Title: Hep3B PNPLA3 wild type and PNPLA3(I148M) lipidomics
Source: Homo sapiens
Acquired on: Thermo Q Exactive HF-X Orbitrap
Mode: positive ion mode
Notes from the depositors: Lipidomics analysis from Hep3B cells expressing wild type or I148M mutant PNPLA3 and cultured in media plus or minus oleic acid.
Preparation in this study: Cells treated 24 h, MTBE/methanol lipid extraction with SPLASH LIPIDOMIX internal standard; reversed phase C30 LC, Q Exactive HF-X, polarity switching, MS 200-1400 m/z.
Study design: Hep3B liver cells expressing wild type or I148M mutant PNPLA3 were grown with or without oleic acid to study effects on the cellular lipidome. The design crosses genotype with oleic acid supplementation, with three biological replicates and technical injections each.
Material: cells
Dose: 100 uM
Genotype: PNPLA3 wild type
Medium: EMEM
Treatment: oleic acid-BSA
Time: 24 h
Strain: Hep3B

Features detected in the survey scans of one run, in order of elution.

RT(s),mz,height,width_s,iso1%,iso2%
1173,892.796,9.3e5,6,-,-
1173,391.284,5.9e5,21,-,-
1174,891.684,7.0e6,6,64,21
1174,912.802,3.1e6,5,-,-
1174,878.316,2.0e6,4,-,-
1174,863.289,1.9e6,4,-,-
1174,1250.138,1.3e6,4,94,-
1174,1728.429,1.2e6,5,-,-
1174,1826.525,1.0e6,4,-,-
1174,688.521,8.3e5,22,-,-
1174,716.552,5.9e5,10,-,-
1174,217.936,5.8e5,4,-,-
1175,952.797,7.1e6,6,66,29
1175,571.473,4.2e6,6,35,-
1175,1723.478,3.7e6,4,147,-
1175,938.820,2.7e6,6,65,-
1175,1698.465,2.2e6,4,-,-
1175,1755.449,1.7e6,5,63,-
1175,879.332,1.2e6,5,-,-
1175,1026.831,5.9e5,6,-,-
1176,917.699,6.0e6,7,76,28
1176,1775.507,4.8e6,5,92,71
1176,1749.492,4.5e6,5,133,-
1176,683.608,4.4e6,109,-,-
1176,1456.024,3.7e6,7,97,44
1176,666.601,2.9e6,35,-,-
1176,597.487,2.8e6,5,-,-
1176,879.742,2.6e6,5,63,-
1176,625.519,2.6e6,6,48,-
1176,888.968,2.1e6,4,-,-
1176,904.676,2.1e6,4,-,-
1176,978.812,1.9e6,8,81,-
1176,905.691,1.6e6,4,-,-
1176,651.534,1.5e6,7,-,-
1176,1478.006,1.3e6,8,101,67
1176,889.959,1.3e6,5,-,-
1176,224.188,1.1e6,5,-,-
1176,929.746,1.1e6,7,-,-
1176,224.194,9.8e5,5,-,-
1176,217.690,8.6e5,5,-,-
